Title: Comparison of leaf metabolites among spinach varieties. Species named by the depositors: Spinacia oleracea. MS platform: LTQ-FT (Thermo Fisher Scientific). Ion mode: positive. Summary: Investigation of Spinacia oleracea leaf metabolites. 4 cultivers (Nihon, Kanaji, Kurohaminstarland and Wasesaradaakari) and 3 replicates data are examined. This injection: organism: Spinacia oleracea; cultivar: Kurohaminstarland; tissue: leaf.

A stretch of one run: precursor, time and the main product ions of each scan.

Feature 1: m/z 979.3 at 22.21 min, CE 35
520.4 (117)
663.0 (71)
726.5 (175)
915.3 (115)
934.8 (515)
942.3 (642)
946.2 (450)
947.0 (999)
955.3 (514)
961.4 (196)
962.8 (327)

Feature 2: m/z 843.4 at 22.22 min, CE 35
627.2 (78)
628.3 (165)
647.2 (101)
648.2 (174)
649.2 (409)
653.2 (118)
654.2 (229)
680.4 (114)
681.2 (210)
685.1 (139)
686.1 (295)
793.1 (140)
810.6 (186)
811.2 (999)

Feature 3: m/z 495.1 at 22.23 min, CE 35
333.1 (999)

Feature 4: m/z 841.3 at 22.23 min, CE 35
464.3 (78)
490.1 (59)
522.2 (51)
603.3 (64)
626.2 (249)
629.2 (73)
643.2 (47)
647.2 (519)
652.1 (361)
670.1 (68)
679.1 (324)
684.2 (321)
791.2 (96)
809.1 (999)

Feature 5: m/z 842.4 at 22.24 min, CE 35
626.5 (69)
627.3 (153)
630.1 (50)
647.3 (140)
648.2 (411)
652.3 (78)
653.2 (243)
671.0 (52)
679.3 (83)
680.2 (237)
684.2 (82)
685.2 (293)
792.2 (87)
810.1 (999)

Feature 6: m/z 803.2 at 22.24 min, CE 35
301.1 (100)
309.0 (635)
317.9 (162)
333.2 (999)
375.2 (113)
428.0 (100)
446.7 (137)
477.0 (141)
495.0 (258)
495.8 (102)
672.8 (102)
680.4 (112)
729.3 (174)
784.9 (238)

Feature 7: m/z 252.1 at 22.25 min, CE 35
206.1 (967)
233.9 (999)

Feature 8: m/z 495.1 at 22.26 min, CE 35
333.1 (999)

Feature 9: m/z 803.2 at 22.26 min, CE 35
309.2 (448)
318.2 (179)
333.1 (999)
375.0 (26)
495.2 (138)
553.0 (31)
640.1 (32)
641.0 (45)
729.3 (52)
753.2 (28)
757.6 (34)
769.6 (49)
780.9 (63)
785.3 (65)

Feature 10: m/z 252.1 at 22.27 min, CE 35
206.1 (999)
234.0 (976)

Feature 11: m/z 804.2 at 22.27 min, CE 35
309.2 (265)
310.1 (197)
333.1 (999)
334.2 (393)
464.1 (196)
465.3 (180)
496.1 (328)
497.3 (212)
526.1 (197)
673.3 (161)
736.9 (243)
771.3 (183)
780.8 (208)
787.8 (154)

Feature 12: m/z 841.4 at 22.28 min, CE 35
464.2 (66)
490.0 (71)
522.1 (68)
603.1 (46)
626.3 (263)
629.3 (64)
643.1 (50)
647.2 (519)
652.1 (323)
670.0 (85)
679.2 (255)
684.2 (313)
791.2 (125)
809.2 (999)

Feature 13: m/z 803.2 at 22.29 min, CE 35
309.0 (388)
318.2 (105)
333.1 (999)
374.9 (50)
494.6 (54)
495.2 (147)
671.2 (47)
729.3 (140)
737.1 (55)
771.0 (66)
785.4 (74)
786.4 (57)
789.3 (41)
791.3 (39)

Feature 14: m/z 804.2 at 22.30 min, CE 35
309.2 (580)
310.2 (420)
318.1 (247)
333.1 (999)
334.1 (683)
495.2 (161)
496.1 (511)
497.1 (217)
576.9 (165)
673.2 (211)
716.2 (284)
729.4 (613)
730.2 (350)
785.5 (340)

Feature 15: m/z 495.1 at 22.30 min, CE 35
333.1 (999)
451.2 (68)

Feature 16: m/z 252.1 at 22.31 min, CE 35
206.1 (999)
234.0 (986)

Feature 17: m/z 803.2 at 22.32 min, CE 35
291.4 (23)
308.5 (129)
309.2 (439)
318.1 (167)
333.1 (999)
375.1 (49)
446.4 (126)
495.0 (243)
496.2 (137)
627.4 (24)
641.2 (32)
659.0 (48)
729.5 (38)
784.3 (22)

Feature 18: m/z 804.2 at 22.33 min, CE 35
291.3 (123)
309.1 (532)
310.1 (251)
319.0 (127)
333.1 (999)
334.1 (745)
375.1 (143)
437.4 (132)
496.2 (598)
673.0 (467)
729.5 (387)
772.4 (114)
785.8 (274)
786.4 (159)

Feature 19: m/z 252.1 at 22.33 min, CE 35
206.1 (999)
234.0 (884)

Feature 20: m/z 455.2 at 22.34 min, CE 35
189.2 (341)
207.2 (275)
213.2 (78)
231.1 (364)
273.1 (69)
291.0 (368)
297.2 (211)
315.1 (198)
333.1 (129)
351.2 (68)
401.1 (99)
419.1 (271)
436.5 (166)
437.1 (999)

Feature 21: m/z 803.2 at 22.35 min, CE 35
309.1 (433)
318.1 (148)
333.1 (999)
371.1 (31)
477.1 (33)
495.0 (236)
496.2 (159)
625.2 (30)
640.7 (74)
641.4 (46)
676.5 (38)
726.3 (42)
729.2 (50)
736.9 (43)

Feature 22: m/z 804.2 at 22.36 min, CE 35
309.0 (436)
318.1 (338)
319.1 (289)
333.1 (999)
334.1 (818)
464.4 (150)
496.2 (610)
497.3 (446)
672.9 (194)
716.0 (406)
729.4 (700)
730.4 (230)
785.6 (131)
786.3 (239)

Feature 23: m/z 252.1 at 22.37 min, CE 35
206.1 (999)
234.0 (957)

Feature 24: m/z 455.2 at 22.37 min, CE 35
171.3 (44)
189.2 (237)
207.2 (409)
231.1 (466)
249.0 (89)
273.0 (67)
291.0 (408)
297.3 (181)
315.1 (178)
333.2 (92)
401.3 (75)
419.1 (314)
436.4 (103)
437.0 (999)

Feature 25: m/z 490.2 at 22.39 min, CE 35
207.2 (114)
225.2 (50)
410.3 (20)
432.4 (21)
436.2 (34)
437.1 (51)
453.5 (20)
454.3 (87)
455.0 (999)
472.1 (130)
473.1 (23)
481.3 (21)

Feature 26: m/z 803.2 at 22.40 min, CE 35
309.1 (324)
317.1 (27)
318.0 (160)
333.2 (999)
375.1 (49)
495.1 (171)
496.1 (120)
605.3 (22)
728.4 (35)
729.3 (43)
759.4 (21)
779.0 (25)
785.2 (32)
786.7 (53)

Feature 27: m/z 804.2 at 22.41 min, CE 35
309.0 (286)
318.2 (176)
333.1 (736)
334.2 (553)
495.0 (162)
496.2 (999)
497.2 (282)
673.1 (117)
691.4 (154)
716.0 (165)
720.3 (117)
729.5 (530)
772.0 (118)
786.4 (206)

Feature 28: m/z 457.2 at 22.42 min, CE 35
133.3 (288)
143.3 (40)
145.3 (30)
147.3 (38)
173.2 (999)
191.2 (526)
209.1 (362)
231.0 (35)
249.0 (36)
369.1 (36)
381.2 (38)
418.7 (40)
421.1 (84)
439.1 (371)

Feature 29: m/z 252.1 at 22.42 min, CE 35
206.1 (952)
234.0 (999)

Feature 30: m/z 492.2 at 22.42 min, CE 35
173.2 (60)
191.0 (153)
209.1 (195)
384.8 (47)
401.9 (41)
416.5 (76)
432.2 (45)
439.0 (41)
440.9 (241)
454.9 (188)
456.1 (128)
456.9 (999)
474.0 (110)
475.7 (54)
